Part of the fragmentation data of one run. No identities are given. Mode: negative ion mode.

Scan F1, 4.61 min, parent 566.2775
mass: [566.283,549.247,522.261,484.085,400.221,395.054,379.095,343.147,301.145,301.128,221.977,206.001,195.095,130.060]
h: [1.00,0.23,0.19,0.09,0.09,0.14,0.09,0.09,0.09,0.14,0.05,0.09,0.09,0.05]

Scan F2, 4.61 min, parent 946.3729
mass: [946.359,943.388,902.482,698.935,617.041,566.297,566.273,566.247,549.250,484.094,395.082,395.048,319.073,148.045]
h: [1.00,0.02,0.02,0.02,0.02,0.02,0.10,0.10,0.02,0.02,0.07,0.05,0.02,0.02]

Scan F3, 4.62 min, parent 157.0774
mass: [59.015]
h: [1.00]

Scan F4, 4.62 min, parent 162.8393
mass: [91.022,61.985,59.013]
h: [0.20,1.00,0.60]

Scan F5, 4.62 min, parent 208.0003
mass: [46.998,46.850]
h: [1.00,0.07]

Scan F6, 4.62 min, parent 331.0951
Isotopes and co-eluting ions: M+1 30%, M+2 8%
mass: [148.043,128.035,116.035,74.027,46.996]
h: [0.11,1.00,0.14,0.05,0.11]

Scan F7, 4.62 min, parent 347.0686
mass: [225.014,186.041,167.011,160.063,148.047,128.035,116.039,116.030,111.021,111.012,110.984,100.037,74.021,46.997]
h: [0.15,0.08,0.08,0.23,0.87,1.00,0.15,0.08,0.23,0.08,0.08,0.15,0.15,0.31]

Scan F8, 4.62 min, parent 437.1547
mass: [401.177,258.123,241.090,218.100,217.120,197.100,187.106,184.068,173.092,167.045,166.061,148.043,144.031,128.033]
h: [1.00,1.00,0.60,0.80,0.60,0.40,0.60,0.40,0.80,0.60,0.40,0.40,0.40,0.60]

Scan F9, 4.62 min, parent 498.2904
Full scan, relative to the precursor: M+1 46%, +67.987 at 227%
mass: [489.255,454.294,454.261,444.240,444.216,440.230,414.219,327.000,319.070,283.989,160.063,148.042,130.084]
h: [0.33,0.67,1.00,1.00,0.33,0.33,0.33,0.33,0.33,0.33,0.33,0.33,0.33]

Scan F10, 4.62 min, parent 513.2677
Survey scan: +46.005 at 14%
mass: [471.266,469.292,454.270,444.234,414.233,331.083,319.060,292.118,271.149,271.133,222.124,153.076]
h: [0.50,1.00,1.00,0.50,0.50,0.50,0.50,0.50,1.00,1.00,0.50,0.50]

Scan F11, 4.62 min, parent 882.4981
mass: [882.496,839.480,838.467,838.446,271.135]
h: [1.00,0.02,0.02,0.04,0.02]

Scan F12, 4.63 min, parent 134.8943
mass: [134.866]
h: [1.00]

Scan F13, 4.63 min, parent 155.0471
mass: [93.041,76.967,59.013]
h: [0.09,0.09,1.00]

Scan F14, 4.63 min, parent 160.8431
mass: [116.926,99.927,99.031,75.017,73.032,71.010,42.998,42.002,41.002]
h: [1.00,0.20,0.20,0.20,0.20,0.20,0.20,0.40,0.60]

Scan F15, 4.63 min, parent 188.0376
mass: [146.080,118.027,58.025,46.996]
h: [1.00,1.00,1.00,1.00]

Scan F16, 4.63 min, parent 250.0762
mass: [179.059,148.037,121.034,103.022,89.026,73.010,61.991,48.991]
h: [0.08,0.08,0.31,0.52,0.16,1.00,0.23,0.16]

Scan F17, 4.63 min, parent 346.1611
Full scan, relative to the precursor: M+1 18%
mass: [228.130,186.119,155.052,150.021,148.043,128.035,125.024,116.071,103.024,100.036,100.001,74.022,73.010,46.997]
h: [0.25,0.25,0.25,0.25,0.75,1.00,0.25,0.50,0.50,0.25,0.25,0.25,0.50,0.50]

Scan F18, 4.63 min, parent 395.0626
mass: [351.197,245.924,207.969,148.042,128.036,98.021,88.036,59.016,46.992]
h: [0.25,0.25,0.25,1.00,0.50,0.25,0.25,0.25,0.25]

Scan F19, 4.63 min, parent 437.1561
mass: [401.174,258.116,241.087,218.098,217.126,216.096,197.108,184.070,173.090,167.044,148.043,73.038,61.985,59.012]
h: [1.00,1.00,0.50,1.00,1.00,0.50,0.75,0.75,1.00,0.75,0.50,0.25,0.25,0.25]

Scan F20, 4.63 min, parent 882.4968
mass: [882.488,879.694,839.472,838.463,838.418,724.371,724.352,724.306,706.321,694.380,694.351,694.310,537.286,407.072]
h: [1.00,0.02,0.02,0.04,0.02,0.02,0.04,0.02,0.02,0.06,0.08,0.02,0.02,0.02]

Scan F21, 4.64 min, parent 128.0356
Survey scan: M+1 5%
mass: [54.034,42.000]
h: [1.00,1.00]

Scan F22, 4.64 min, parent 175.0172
mass: [59.013]
h: [1.00]

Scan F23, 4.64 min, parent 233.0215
mass: [154.938,147.033,61.989,59.013,46.997,45.992]
h: [0.04,0.04,1.00,0.08,0.08,0.04]

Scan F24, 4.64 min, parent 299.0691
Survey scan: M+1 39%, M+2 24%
mass: [282.990,173.087,173.013,148.040,130.087,128.035,59.013]
h: [0.33,0.33,1.00,0.33,0.33,1.00,1.00]

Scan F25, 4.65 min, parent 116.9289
mass: [99.929,55.019,43.022,41.005]
h: [1.00,0.19,0.19,0.19]

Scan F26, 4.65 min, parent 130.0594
mass: [128.033,88.041,58.027,41.997]
h: [0.25,0.25,0.25,1.00]

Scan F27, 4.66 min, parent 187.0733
mass: [115.017,101.069,89.032,43.018]
h: [0.50,1.00,1.00,0.50]

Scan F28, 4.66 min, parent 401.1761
mass: [218.100,181.052,180.064,180.036,170.059,167.040,166.064,148.037,140.079,128.031,127.051,88.043,73.038,59.013]
h: [1.00,1.00,0.50,1.00,1.00,0.50,0.50,0.50,1.00,0.50,1.00,1.00,0.50,0.50]

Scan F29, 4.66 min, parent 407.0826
mass: [315.035,315.017,227.074,226.013,216.059,148.043,144.040,128.041,128.030,113.020,100.039,84.013,59.013,46.995]
h: [1.00,0.23,0.23,0.23,0.34,0.23,0.23,0.23,0.23,0.11,0.11,0.11,0.11,0.11]

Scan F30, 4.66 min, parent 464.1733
mass: [428.254,407.134,344.160,315.045,306.088,306.034,128.033,61.983]
h: [0.50,0.50,0.50,1.00,0.50,0.50,0.50,1.00]

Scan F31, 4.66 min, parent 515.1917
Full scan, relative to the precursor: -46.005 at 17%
mass: [515.194,485.273,471.258,325.120,287.063,281.131,281.112,227.104,219.073,211.077,189.066,160.059,128.038,113.036]
h: [1.00,0.33,0.33,0.33,0.67,0.33,0.33,0.33,0.33,0.33,0.67,0.33,0.33,1.00]

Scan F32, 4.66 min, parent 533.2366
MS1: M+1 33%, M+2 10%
mass: [533.232,489.243,376.190,368.153,187.072,186.089,181.055,180.060,169.066,164.071,148.042,148.035,144.083,128.033]
h: [1.00,0.05,0.05,0.05,0.03,0.30,0.03,0.03,0.03,0.05,0.03,0.05,0.03,0.05]

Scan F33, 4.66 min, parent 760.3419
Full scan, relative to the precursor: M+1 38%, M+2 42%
mass: [760.345,724.352,706.385,706.343,695.340,694.399,694.366,694.314,688.347,533.294,533.232,526.266,186.087,164.071]
h: [0.31,1.00,0.07,0.11,0.04,0.07,0.39,0.11,0.04,0.04,0.15,0.04,0.04,0.04]

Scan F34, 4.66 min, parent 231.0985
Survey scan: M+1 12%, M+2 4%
mass: [143.085,131.086,127.090,125.074,112.043,110.033,110.022,101.073,86.023,84.049,74.027,58.032,48.003]
h: [0.67,0.33,0.67,0.67,0.33,0.33,0.67,1.00,0.33,0.33,1.00,0.67,0.67]

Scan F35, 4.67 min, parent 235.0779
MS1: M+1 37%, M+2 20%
mass: [154.069,144.039,137.037,131.036,130.068,129.056,115.024,110.068,101.070,99.008,85.009,61.986,59.011,46.999]
h: [0.50,0.25,0.25,0.25,0.50,0.25,0.25,0.25,0.50,0.25,0.25,0.25,0.25,1.00]

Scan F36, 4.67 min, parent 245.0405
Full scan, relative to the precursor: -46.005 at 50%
mass: [128.033,89.018,61.991,59.015,46.995]
h: [0.10,0.05,1.00,0.07,0.05]

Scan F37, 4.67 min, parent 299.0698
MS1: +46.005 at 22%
mass: [186.127,173.017,157.134,130.091,128.035,124.039,116.036,115.092,88.040,87.053,74.023,61.990,59.011,46.998]
h: [0.80,0.60,1.00,0.40,0.60,0.20,0.20,0.40,1.00,0.40,0.20,0.20,0.60,0.20]

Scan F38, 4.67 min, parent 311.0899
mass: [128.039,128.030,124.006,111.020,100.001,90.026,89.022,59.011]
h: [0.35,0.12,0.12,1.00,0.12,0.12,0.35,0.12]

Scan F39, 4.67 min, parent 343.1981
mass: [228.168,159.076,128.036,88.044,87.057]
h: [0.04,0.05,1.00,0.12,0.05]

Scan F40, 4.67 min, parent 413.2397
mass: [383.235,369.180,351.229,339.248,226.152,160.065,141.100,128.033,119.040,101.025,100.040,89.025,74.034,74.023]
h: [0.15,0.04,0.04,0.04,0.04,0.13,0.04,1.00,0.08,0.04,0.04,0.04,0.04,0.08]

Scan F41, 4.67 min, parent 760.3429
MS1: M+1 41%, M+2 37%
mass: [760.344,725.366,724.360,724.303,706.339,694.340,574.007,556.267,400.926,383.226,369.167,351.226,148.047,128.030]
h: [0.22,0.11,1.00,0.11,0.11,0.65,0.06,0.06,0.06,0.11,0.06,0.11,0.06,0.06]

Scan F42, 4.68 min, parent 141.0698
mass: [59.014]
h: [1.00]

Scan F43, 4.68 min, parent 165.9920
mass: [121.022,92.024,59.010,45.992]
h: [0.50,0.50,1.00,0.50]

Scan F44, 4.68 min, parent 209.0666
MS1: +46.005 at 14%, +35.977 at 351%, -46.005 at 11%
mass: [59.010]
h: [1.00]

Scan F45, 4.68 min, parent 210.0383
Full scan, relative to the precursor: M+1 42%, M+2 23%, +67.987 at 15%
mass: [135.047,134.032,94.044]
h: [1.00,1.00,1.00]

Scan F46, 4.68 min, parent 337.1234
mass: [225.017,150.033,150.021,116.033,111.020,110.984,78.958,74.023,41.998]
h: [0.05,0.05,0.05,0.57,1.00,0.05,0.05,0.33,0.05]

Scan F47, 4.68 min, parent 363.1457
mass: [164.068,148.064,142.053,128.035,116.071,101.026,85.007,59.012]
h: [0.06,0.06,1.00,0.47,0.06,0.06,0.06,0.06]

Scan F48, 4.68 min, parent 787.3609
mass: [787.357,751.390,751.340,724.397,724.348,724.326,694.344,142.048,61.990]
h: [0.80,0.40,0.20,0.20,1.00,0.20,0.20,0.40,0.60]

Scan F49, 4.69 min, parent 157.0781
mass: [59.013]
h: [1.00]

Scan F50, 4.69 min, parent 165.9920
mass: [92.026,41.998]
h: [1.00,1.00]

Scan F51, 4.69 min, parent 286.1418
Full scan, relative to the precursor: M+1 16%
mass: [148.045,129.102,127.051,116.082,116.065,100.039,61.989,59.012]
h: [0.50,1.00,0.50,1.00,0.50,0.50,0.50,0.50]

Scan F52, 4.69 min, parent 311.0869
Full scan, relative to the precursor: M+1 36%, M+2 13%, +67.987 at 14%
mass: [128.043,128.035,112.041,100.003,89.025,59.010]
h: [0.33,1.00,0.33,0.33,1.00,0.33]

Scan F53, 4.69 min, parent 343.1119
mass: [128.035,88.044]
h: [1.00,0.04]

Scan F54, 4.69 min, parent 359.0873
mass: [160.059,128.036]
h: [0.03,1.00]

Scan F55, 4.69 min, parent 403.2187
mass: [373.203,306.024,299.968,299.210,220.026,210.023,181.052,160.057,150.018,128.036,127.049,111.020,88.045,73.042]
h: [0.12,0.06,0.12,0.06,0.06,0.06,0.06,0.06,0.12,1.00,0.06,0.12,0.06,0.06]

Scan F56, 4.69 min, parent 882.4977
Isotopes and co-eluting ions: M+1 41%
mass: [882.493,879.761,879.703,839.460,838.471,838.414,130.086]
h: [1.00,0.02,0.01,0.01,0.04,0.01,0.01]

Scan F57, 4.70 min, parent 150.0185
mass: [61.993,48.995,48.991,47.001]
h: [0.20,1.00,0.80,0.40]

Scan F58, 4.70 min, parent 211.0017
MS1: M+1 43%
mass: [211.002,135.041,115.023,96.968,78.955]
h: [0.67,0.33,0.67,0.33,1.00]

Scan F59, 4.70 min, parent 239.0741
mass: [239.074,78.958,71.012,61.988,59.013]
h: [0.14,0.07,0.22,0.07,1.00]

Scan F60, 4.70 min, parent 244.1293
mass: [155.944,150.023,150.013,130.083,128.035,110.059,106.028,100.037,98.024,82.022,61.990,46.999,46.995,41.997]
h: [0.17,0.68,0.34,0.34,1.00,0.17,0.17,0.17,0.34,0.17,0.34,0.68,0.34,0.17]

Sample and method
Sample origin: Homo sapiens
Acquired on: ABI Sciex 6600 TripleTOF
Genotype: wild type
Material: Cultured cells
Strain: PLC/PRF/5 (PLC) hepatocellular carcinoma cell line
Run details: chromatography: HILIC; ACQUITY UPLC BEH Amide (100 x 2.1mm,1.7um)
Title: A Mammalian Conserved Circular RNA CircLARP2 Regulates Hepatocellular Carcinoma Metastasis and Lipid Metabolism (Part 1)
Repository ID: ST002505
